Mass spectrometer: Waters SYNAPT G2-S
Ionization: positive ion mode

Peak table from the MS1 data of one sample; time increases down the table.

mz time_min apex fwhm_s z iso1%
762.183 22.80 1.0e3 37 - -
835.199 22.84 1.6e3 18 - -
909.219 22.94 1.5e3 6 - -
1024.256 22.94 1.4e3 12 - -
1170.293 22.94 9.4e2 4 1 100
909.220 23.00 1.1e3 4 - -
950.240 23.01 1.3e3 23 - -
1129.262 23.01 1.2e3 25 - -
160.047 23.02 1.0e3 8 - -
1131.257 23.14 1.1e3 6 - -
800.209 23.16 9.7e2 5 - -
801.207 23.16 8.9e2 5 - -
876.223 23.18 1.1e3 16 - -
982.231 23.18 2.0e3 44 - -
1095.271 23.27 1.4e3 10 - -
1057.245 23.27 1.2e3 28 - -
448.032 23.35 9.3e2 11 - -
444.039 23.38 9.3e2 17 - -
1097.271 23.38 1.6e3 28 - -
1169.286 23.44 9.7e2 15 - -
459.457 23.45 9.8e2 22 1 21
1131.262 23.45 9.0e2 18 - -
980.232 23.50 2.1e3 11 - -
950.240 23.50 1.4e3 16 - -
1055.249 23.51 1.8e3 10 - -
800.214 23.52 1.0e3 21 - -
833.202 23.54 3.2e3 76 - -
1057.248 23.62 1.1e3 8 - -
949.240 23.69 1.9e3 23 - -
980.232 23.69 2.0e3 4 - -
876.227 23.75 8.7e2 7 - -
876.223 23.89 9.3e2 14 - -
305.293 23.93 1.8e3 29 - -
1098.274 23.99 9.7e2 11 - -
1131.258 24.00 1.0e3 3 - -
1129.260 24.03 1.1e3 6 - -
799.210 24.03 1.2e3 14 1 56
876.225 24.07 1.4e3 6 - -
1131.257 24.17 9.2e2 4 - -
1023.252 24.22 1.6e3 4 - -
836.195 24.22 9.0e2 2 - -
949.240 24.24 2.0e3 42 - -
951.238 24.24 9.7e2 13 - -
1095.265 24.34 1.1e3 5 - -
240.261 24.40 9.6e2 42 - -
836.200 24.40 9.0e2 4 1 34
1131.261 24.41 1.1e3 17 - -
799.215 24.45 9.6e2 5 - -
1058.241 24.48 9.7e2 9 - -
983.235 24.49 1.2e3 6 - -
1024.263 24.65 9.6e2 4 - -
949.240 24.65 2.1e3 13 - -
1128.261 24.65 1.2e3 16 - -
1170.287 24.68 1.2e3 9 - -
1131.261 24.72 1.0e3 9 - -
875.229 24.74 1.6e3 3 - -
1058.243 24.74 8.9e2 10 - -
1097.269 24.92 1.1e3 10 - -
